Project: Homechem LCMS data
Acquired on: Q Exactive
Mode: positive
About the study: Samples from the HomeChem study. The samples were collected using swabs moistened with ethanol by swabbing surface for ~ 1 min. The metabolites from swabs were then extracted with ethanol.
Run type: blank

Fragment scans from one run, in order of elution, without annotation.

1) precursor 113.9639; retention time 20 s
(90.948, 9999);(100.024, 222);(108.958, 1914);(113.964, 3657)

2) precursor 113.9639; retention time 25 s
(90.948, 9999);(108.958, 1843);(113.964, 3962)

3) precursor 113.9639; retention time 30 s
(90.948, 9999);(108.958, 1755);(113.964, 3703)

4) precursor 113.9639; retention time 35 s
(90.948, 9999);(108.958, 1730);(113.964, 3776)

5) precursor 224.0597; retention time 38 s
(78.975, 198);(91.054, 259);(93.070, 251);(109.072, 446);(119.049, 295);(137.936, 180);(165.055, 213);(170.066, 176);(184.074, 347);(186.086, 1548);(187.094, 5385);(224.060, 9999)

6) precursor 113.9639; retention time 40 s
(90.948, 9999);(108.958, 1877);(113.964, 3857)

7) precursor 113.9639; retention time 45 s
(90.948, 9999);(108.958, 1728);(113.964, 3437)

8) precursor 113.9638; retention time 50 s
(90.948, 9999);(108.958, 1905);(113.964, 4021)

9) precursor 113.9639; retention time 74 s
(90.948, 9999);(108.958, 1908);(113.964, 3684)

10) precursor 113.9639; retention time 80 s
(90.948, 9999);(108.958, 1902);(113.964, 3991)

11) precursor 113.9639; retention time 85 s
(90.948, 9999);(108.958, 1896);(113.964, 3742)

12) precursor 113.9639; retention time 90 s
(90.948, 9999);(91.058, 218);(108.958, 1680);(113.964, 3735)

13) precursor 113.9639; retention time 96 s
(90.948, 9999);(108.958, 1716);(113.964, 3740)

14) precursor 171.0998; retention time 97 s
(80.924, 425);(83.086, 731);(89.071, 1517);(97.008, 574);(111.044, 638);(139.040, 647);(144.004, 455);(171.099, 9999)

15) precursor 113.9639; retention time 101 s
(90.948, 9999);(108.958, 1799);(113.964, 3708)

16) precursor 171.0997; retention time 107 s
(78.880, 465);(89.071, 2026);(125.060, 920);(125.096, 816);(171.100, 9999)

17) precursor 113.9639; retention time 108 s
(90.948, 9999);(91.057, 227);(108.958, 1781);(113.964, 3750)

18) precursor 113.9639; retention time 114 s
(90.948, 9999);(91.058, 210);(108.958, 1781);(113.964, 3662)

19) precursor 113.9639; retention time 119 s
(90.948, 9999);(91.058, 239);(108.958, 1767);(113.964, 3816)

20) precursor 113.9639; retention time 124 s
(90.948, 9999);(91.057, 233);(108.958, 1719);(113.964, 3869)

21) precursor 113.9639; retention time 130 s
(90.948, 9999);(91.058, 353);(108.958, 1887);(113.964, 4038)

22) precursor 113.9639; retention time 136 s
(90.948, 9999);(91.058, 393);(108.958, 1858);(113.964, 3730)

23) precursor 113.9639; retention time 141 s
(90.948, 9999);(91.058, 359);(108.958, 1918);(113.964, 4221)

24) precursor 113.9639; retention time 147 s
(90.948, 9999);(91.058, 317);(108.959, 1817);(113.964, 3725)

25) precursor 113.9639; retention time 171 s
(90.948, 9999);(91.001, 210);(108.958, 1644);(113.964, 3750)

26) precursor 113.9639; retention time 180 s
(90.948, 9999);(91.001, 293);(108.958, 1523);(113.964, 3816)

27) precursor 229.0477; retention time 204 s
(88.932, 543);(104.143, 639);(229.048, 9999)

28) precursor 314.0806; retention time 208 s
(92.050, 1135);(93.053, 855);(108.044, 2761);(109.048, 2014);(156.077, 4648);(157.015, 524);(157.081, 4138);(158.007, 3332);(158.082, 496);(159.010, 3056);(221.022, 373);(231.082, 400);(246.106, 2397);(248.111, 574);(260.863, 437);(314.082, 9999)

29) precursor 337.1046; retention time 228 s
(102.916, 709);(214.132, 602);(337.103, 9999)

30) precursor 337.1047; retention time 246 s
(102.069, 618);(120.848, 586);(169.870, 746);(314.105, 799);(337.104, 9999)

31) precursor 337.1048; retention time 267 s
(99.785, 457);(337.104, 9999)

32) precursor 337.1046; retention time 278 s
(143.838, 599);(159.004, 509);(337.104, 9999)

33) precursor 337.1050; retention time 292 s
(77.082, 529);(95.078, 502);(176.982, 762);(331.014, 638);(337.104, 9999)

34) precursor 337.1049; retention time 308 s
(175.135, 591);(274.726, 583);(297.149, 714);(337.104, 9999)

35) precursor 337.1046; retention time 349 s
(90.976, 496);(109.065, 544);(262.822, 657);(301.961, 617);(337.105, 9999)

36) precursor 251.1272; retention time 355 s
(85.990, 412);(133.065, 9999);(138.924, 436);(193.083, 3054);(251.125, 6733)

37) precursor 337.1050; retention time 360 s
(100.952, 609);(200.983, 559);(279.123, 702);(337.104, 9999)

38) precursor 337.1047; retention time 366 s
(310.839, 709);(337.104, 9999)

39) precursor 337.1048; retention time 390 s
(82.919, 534);(109.101, 609);(222.222, 630);(279.121, 646);(331.171, 622);(337.105, 9999)

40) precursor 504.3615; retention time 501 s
(120.881, 379);(121.047, 428);(176.902, 449);(197.979, 446);(235.052, 4338);(291.115, 5668);(347.178, 9999);(372.832, 441);(391.070, 408);(403.241, 3149);(450.986, 493);(459.305, 1319)

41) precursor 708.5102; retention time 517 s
(169.795, 224);(194.029, 222);(235.975, 203);(296.957, 207);(327.081, 920);(383.142, 2289);(384.146, 258);(439.204, 5297);(440.206, 338);(441.213, 323);(495.267, 9999);(496.272, 583);(497.273, 660);(551.329, 4138);(607.392, 3640);(609.404, 348);(663.457, 2956);(665.464, 248)

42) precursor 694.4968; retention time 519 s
(327.079, 1169);(383.141, 3200);(439.204, 5839);(495.267, 9999);(551.330, 3757);(607.392, 3481);(663.455, 2359)

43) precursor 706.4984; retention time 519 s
(117.091, 352);(133.154, 208);(175.134, 241);(290.683, 218);(327.079, 1501);(333.788, 234);(383.141, 3620);(394.184, 215);(439.204, 6142);(467.139, 210);(495.267, 9999);(551.329, 4509);(607.392, 3632);(663.457, 2411)

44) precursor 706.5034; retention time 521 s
(115.075, 375);(117.091, 702);(327.079, 1322);(383.143, 2683);(439.202, 5585);(495.266, 9999);(497.268, 604);(551.329, 4980);(607.389, 2854);(663.453, 2319)

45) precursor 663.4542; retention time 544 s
(89.895, 279);(159.121, 307);(168.021, 333);(321.763, 333);(327.078, 3071);(371.979, 331);(383.141, 5922);(439.204, 7441);(478.459, 347);(495.267, 9999);(551.328, 4399);(607.392, 2514)

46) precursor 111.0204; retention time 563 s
(78.999, 316);(88.004, 9999);(93.070, 636);(97.010, 4963);(106.015, 233)

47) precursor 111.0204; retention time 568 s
(88.004, 9999);(93.070, 666);(97.010, 6279);(106.015, 211)

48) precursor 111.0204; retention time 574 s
(88.004, 9999);(91.055, 344);(93.070, 384);(95.049, 240);(97.010, 6074);(106.015, 215)

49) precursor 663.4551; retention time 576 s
(75.071, 326);(283.794, 331);(327.078, 3061);(383.142, 5844);(439.204, 7358);(495.267, 9999);(551.330, 3562);(606.728, 452);(607.296, 315);(607.390, 2043);(632.226, 351);(647.984, 399);(663.446, 480)

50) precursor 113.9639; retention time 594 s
(90.948, 9999);(108.958, 1730);(113.964, 4023)

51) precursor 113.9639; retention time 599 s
(90.948, 9999);(108.958, 1904);(113.964, 4028)
